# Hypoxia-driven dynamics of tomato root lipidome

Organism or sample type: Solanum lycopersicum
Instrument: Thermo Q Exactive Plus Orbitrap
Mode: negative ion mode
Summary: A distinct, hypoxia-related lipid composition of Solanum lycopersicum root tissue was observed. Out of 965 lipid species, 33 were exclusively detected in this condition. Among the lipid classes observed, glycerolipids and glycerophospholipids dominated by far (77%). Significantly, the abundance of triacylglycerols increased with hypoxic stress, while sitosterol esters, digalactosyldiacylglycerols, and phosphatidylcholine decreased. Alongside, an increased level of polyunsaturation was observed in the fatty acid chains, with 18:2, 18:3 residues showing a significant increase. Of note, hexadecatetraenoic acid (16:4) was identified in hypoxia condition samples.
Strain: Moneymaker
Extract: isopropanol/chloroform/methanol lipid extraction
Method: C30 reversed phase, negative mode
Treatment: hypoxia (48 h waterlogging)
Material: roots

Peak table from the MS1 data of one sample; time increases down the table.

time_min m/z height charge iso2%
33.75 113.024 1.8e5 - -
33.80 158.892 1.1e5 - -
33.86 112.945 2.5e5 - -
33.88 656.339 6.2e4 - -
33.88 195.085 6.1e4 - -
33.97 112.980 2.7e5 - -
34.02 323.047 5.3e4 - -
34.05 212.845 5.7e4 - -
34.15 112.980 2.7e5 - -
34.15 658.336 5.8e4 - -
34.18 138.019 4.3e5 - -
34.18 205.839 2.2e5 - -
34.18 215.868 5.5e4 - -
34.26 354.216 8.1e4 - -
34.34 159.029 7.4e4 - -
34.37 327.254 7.6e4 - -
34.40 112.946 2.8e5 - -
34.45 112.998 8.5e4 - -
34.48 141.055 8.0e4 - -
34.51 112.945 2.6e5 - -
34.53 158.892 1.2e5 - -
34.59 113.023 3.7e5 - -
34.64 227.092 5.4e4 - -
34.70 145.050 4.3e5 - -
34.70 211.097 6.5e4 - -
34.72 112.998 1.1e5 - -
34.80 181.050 5.3e4 - -
34.88 112.981 3.3e5 - -
34.88 598.191 1.1e5 - -
34.88 152.995 8.8e4 - -
34.97 112.981 3.2e5 - -
34.99 112.990 1.3e5 - -
34.99 187.133 6.3e4 - -
34.99 127.075 5.5e4 - -
35.07 113.024 2.3e5 - -
35.18 112.980 2.8e5 - -
35.18 112.973 5.9e4 - -
35.26 112.945 2.7e5 - -
35.26 191.000 5.9e4 - -
35.32 113.024 2.8e5 - -
35.32 112.980 2.7e5 - -
35.51 112.980 3.1e5 - -
35.51 113.024 1.7e5 - -
35.59 158.892 1.1e5 - -
35.78 112.980 2.9e5 - -
35.78 102.955 9.1e4 - -
35.89 158.892 1.1e5 - -
35.89 112.998 8.9e4 - -
35.89 112.973 5.6e4 - -
36.05 158.892 1.1e5 - -
36.26 112.946 2.7e5 - -
36.26 158.892 1.2e5 - -
36.45 113.023 3.4e5 - -
36.45 207.139 3.1e5 - -
36.45 158.892 1.2e5 - -
36.45 112.997 7.9e4 - -
36.45 154.014 5.2e4 - -
36.59 112.946 2.6e5 - -
36.59 225.897 6.2e4 - -
36.62 112.972 5.8e4 - -
36.72 112.991 8.0e4 - -
36.78 112.980 2.9e5 - -
36.81 113.023 3.6e5 - -
36.83 113.022 2.2e5 - -
36.83 112.972 7.0e4 - -
36.89 138.018 4.1e5 - -
36.89 453.226 7.0e4 - -
36.94 158.892 1.2e5 - -
36.94 474.186 5.3e4 - -
36.97 112.980 3.2e5 - -
36.97 112.946 2.8e5 - -
37.02 438.209 2.7e5 - -
37.02 119.106 1.2e5 - -
37.10 353.212 2.5e5 - -
37.13 112.980 2.8e5 - -
37.24 500.202 8.6e4 - -
37.24 180.066 5.8e4 - -
37.27 473.183 1.7e5 - -
37.35 112.987 2.4e5 - -
37.54 497.252 6.3e4 - -
37.56 553.205 1.2e5 - -
37.59 158.892 9.5e4 - -
37.62 113.024 2.2e5 - -
37.67 112.988 3.2e5 - -
37.86 475.180 6.2e4 - -
37.91 158.892 1.1e5 - -
38.00 113.023 3.3e5 - -
38.00 112.980 3.1e5 - -
38.02 483.212 1.3e5 - -
38.08 112.972 7.0e4 - -
38.16 113.022 2.9e5 - -
38.16 158.892 1.2e5 - -
38.18 112.945 2.9e5 - -
38.21 112.981 3.1e5 - -
38.29 112.981 3.1e5 - -
38.29 112.991 8.9e4 - -
38.29 112.972 7.0e4 - -
38.32 187.941 1.4e5 - -
38.32 112.998 9.6e4 - -
38.35 249.978 2.7e5 - -
38.35 597.189 2.5e5 - -
38.35 496.189 9.1e4 - -
38.35 293.049 8.6e4 - -
38.37 230.931 5.5e5 - -
38.37 238.932 4.1e5 - -
38.37 204.940 3.5e5 - -
38.37 232.930 3.5e5 - -
38.37 235.931 3.1e5 - -
38.37 201.940 2.8e5 - -
38.37 198.941 2.8e5 - -
38.37 200.940 1.5e5 - -
38.37 303.914 1.0e5 - -
38.37 583.136 7.8e4 - -
38.37 306.919 6.6e4 - -
38.37 179.055 6.2e4 - -
38.40 452.923 2.8e5 - -
38.40 202.939 2.8e5 - -
38.40 332.922 2.4e5 - -
38.40 520.910 1.7e5 - -
38.40 400.909 1.6e5 - -
38.40 203.940 1.6e5 - -
38.40 206.942 1.5e5 - -
38.40 127.036 1.4e5 - -
38.40 196.946 1.2e5 - -
38.40 176.887 6.2e4 - -
38.40 172.889 5.8e4 - -
38.43 195.992 3.5e5 - -
38.43 157.900 2.2e5 - -
38.43 328.904 1.6e5 - -
38.43 262.912 1.2e5 - -
38.43 164.947 8.1e4 - -
38.43 396.891 7.7e4 - -
38.43 115.914 7.4e4 - -
38.43 130.956 7.3e4 - -
38.45 144.066 3.4e5 - -
38.45 261.914 3.3e5 - -
38.45 260.916 2.8e5 - -
38.45 280.898 2.0e5 - -
38.45 112.946 2.0e5 - -
38.45 160.990 1.7e5 - -
38.45 116.034 1.6e5 - -
38.45 176.912 1.5e5 - -
38.45 125.928 1.5e5 - -
38.45 226.962 9.5e4 - -
38.45 329.902 9.1e4 - -
38.45 397.889 7.9e4 - -
38.45 144.927 7.5e4 - -
38.45 229.906 5.4e4 - -
38.48 159.893 4.0e5 - -
38.48 228.906 3.4e5 - -
38.48 158.892 2.7e5 - -
38.48 312.836 2.2e5 - -
38.48 328.810 1.1e5 - -
38.48 161.885 1.1e5 - -
38.48 146.897 1.1e5 - -
38.48 116.923 9.7e4 - -
38.48 161.918 9.3e4 - -
38.48 159.982 7.8e4 - -
38.48 175.888 7.7e4 - -
38.51 188.887 5.9e5 - -
38.51 187.888 5.7e5 - -
38.51 330.857 4.9e5 1 51
38.51 160.892 4.6e5 - -
38.51 156.894 4.3e5 - -
38.51 274.896 4.2e5 - -
38.51 192.890 4.0e5 - -
38.51 186.887 3.9e5 - -
38.51 189.888 3.5e5 - -
38.51 161.893 2.8e5 - -
38.51 164.895 2.6e5 - -
38.51 116.924 1.5e5 - -
38.51 116.931 1.3e5 - -
38.51 116.969 1.1e5 - -
38.51 240.825 1.1e5 - -
38.51 140.899 1.0e5 - -
38.51 178.888 9.5e4 - -
38.51 237.080 9.1e4 - -
38.51 143.898 9.1e4 - -
38.51 248.826 8.3e4 - -
38.51 144.867 7.9e4 - -
38.51 158.885 7.7e4 - -
38.51 159.884 5.7e4 - -
38.51 158.923 5.5e4 - -
38.54 334.855 5.8e5 - -
38.54 333.856 4.6e5 - -
38.54 236.083 3.2e5 - -
38.54 335.856 3.0e5 - -
38.54 235.085 2.6e5 - -
38.54 117.924 2.5e5 - -
38.54 242.906 2.3e5 - -
38.54 193.038 1.5e5 - -
38.54 246.824 1.4e5 - -
38.54 244.823 1.4e5 - -
38.54 160.978 1.2e5 - -
38.54 243.824 1.0e5 - -
38.54 194.883 9.7e4 - -
38.54 115.941 9.4e4 - -
38.54 243.906 9.3e4 - -
38.54 195.931 9.1e4 - -
38.54 222.031 8.9e4 - -
